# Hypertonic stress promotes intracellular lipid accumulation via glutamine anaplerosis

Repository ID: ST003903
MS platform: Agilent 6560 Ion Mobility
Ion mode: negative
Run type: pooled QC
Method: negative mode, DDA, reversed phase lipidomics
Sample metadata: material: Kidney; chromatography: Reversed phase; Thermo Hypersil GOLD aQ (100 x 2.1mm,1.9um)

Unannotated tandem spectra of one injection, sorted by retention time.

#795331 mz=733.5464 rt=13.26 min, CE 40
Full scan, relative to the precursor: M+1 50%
mz,intensity
101.022,13
113.024,48
113.047,4
161.049,30
225.187,41
227.200,16
255.231,100
255.272,6
256.239,30
281.254,16
282.247,43
355.993,8
413.248,6
413.314,5
522.001,21
552.738,7
630.032,10
631.012,22
636.983,4
676.997,6

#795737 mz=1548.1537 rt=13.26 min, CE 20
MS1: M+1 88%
mz,intensity
702.542,17
712.524,5
719.063,5
728.484,9
728.562,12
729.178,5
729.575,5
744.553,63
762.558,19
770.562,22
771.505,8
786.525,4
786.565,14
787.531,24
788.580,79
795.570,3
804.577,81
804.933,4
805.571,14
814.599,4
830.598,43
831.593,10
832.599,4
855.581,8
945.665,4
1185.524,9
1488.143,8
1548.152,100

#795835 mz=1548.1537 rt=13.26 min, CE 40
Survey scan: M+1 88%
mz,intensity
112.985,9
210.119,5
253.210,8
281.248,17
307.267,6
417.763,9
700.493,4
702.539,22
702.668,9
703.544,9
728.557,100
729.480,6
729.563,18
730.561,6
744.554,82
745.554,12
761.515,4
766.539,10
770.571,49
786.525,10
788.576,14
796.581,6
804.568,21
830.588,5
1101.976,10

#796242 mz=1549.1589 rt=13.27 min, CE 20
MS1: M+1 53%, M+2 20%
mz,intensity
255.233,6
702.542,21
728.556,5
729.564,18
744.540,18
745.555,18
762.554,22
763.559,18
788.577,47
789.053,5
789.149,5
789.585,49
790.589,10
804.575,74
804.678,6
805.131,4
805.578,100
806.595,10
807.328,4
814.580,7
822.581,14
830.593,37
831.595,41
832.594,11
1488.108,5
1489.142,18
1490.077,17
1549.156,91

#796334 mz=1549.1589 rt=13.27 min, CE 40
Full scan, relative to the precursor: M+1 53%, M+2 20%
mz,intensity
253.214,15
303.229,17
506.328,12
702.542,51
703.549,53
728.563,70
729.563,100
730.564,12
744.548,80
745.500,13
745.555,70
754.570,11
762.552,22
766.531,17
768.564,11
770.570,42
771.572,56
772.577,11
774.536,11
787.530,17
788.577,20
789.582,53
804.580,19
805.590,14
830.592,17
831.588,14
871.926,24
1474.452,11

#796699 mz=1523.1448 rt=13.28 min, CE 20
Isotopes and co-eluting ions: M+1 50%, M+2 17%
mz,intensity
281.242,12
702.539,21
702.877,3
703.544,16
719.538,3
728.519,3
744.553,29
745.564,11
762.566,47
763.571,38
766.355,3
778.528,4
778.556,8
779.551,5
787.563,6
787.598,2
789.596,3
804.473,10
804.577,58
805.583,52
806.581,6
806.653,3
807.294,5
807.551,3
1463.130,12
1523.141,100

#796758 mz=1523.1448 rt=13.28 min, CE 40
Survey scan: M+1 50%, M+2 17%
mz,intensity
253.216,18
254.220,10
281.251,26
399.012,5
632.472,17
702.545,46
702.700,8
703.548,75
703.866,5
704.556,11
719.550,11
728.557,9
736.529,10
744.554,76
745.492,8
745.556,100
745.914,4
745.969,5
746.192,4
746.565,5
762.567,14
763.519,5
763.567,19
778.560,4
804.577,32
805.579,42
993.294,4

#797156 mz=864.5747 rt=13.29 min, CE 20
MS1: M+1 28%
mz,intensity
241.009,6
283.259,1
329.248,4
330.244,1
466.336,1
491.005,1
588.613,1
681.800,1
804.591,21
805.592,3
806.117,1
864.566,100

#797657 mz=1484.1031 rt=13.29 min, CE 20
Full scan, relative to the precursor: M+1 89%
mz,intensity
283.269,11
460.399,10
698.051,5
698.516,6
724.534,19
740.525,10
766.538,100
767.541,9
1069.955,8
1484.099,69

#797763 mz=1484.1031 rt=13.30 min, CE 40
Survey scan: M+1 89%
mz,intensity
253.212,9
283.266,16
303.234,16
306.245,7
480.309,7
724.525,36
725.532,15
744.552,6
766.539,100
767.545,15
1027.045,7

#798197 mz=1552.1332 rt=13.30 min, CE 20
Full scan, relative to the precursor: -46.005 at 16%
mz,intensity
283.249,4
766.539,99
766.705,5
767.536,8
792.548,31
806.598,6
818.583,6
1112.571,7
1552.131,100

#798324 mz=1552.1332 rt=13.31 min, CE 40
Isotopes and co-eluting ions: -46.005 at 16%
mz,intensity
255.229,4
283.264,7
303.234,11
329.245,5
480.305,6
730.568,5
766.539,100
767.545,13
792.555,39
1395.084,4
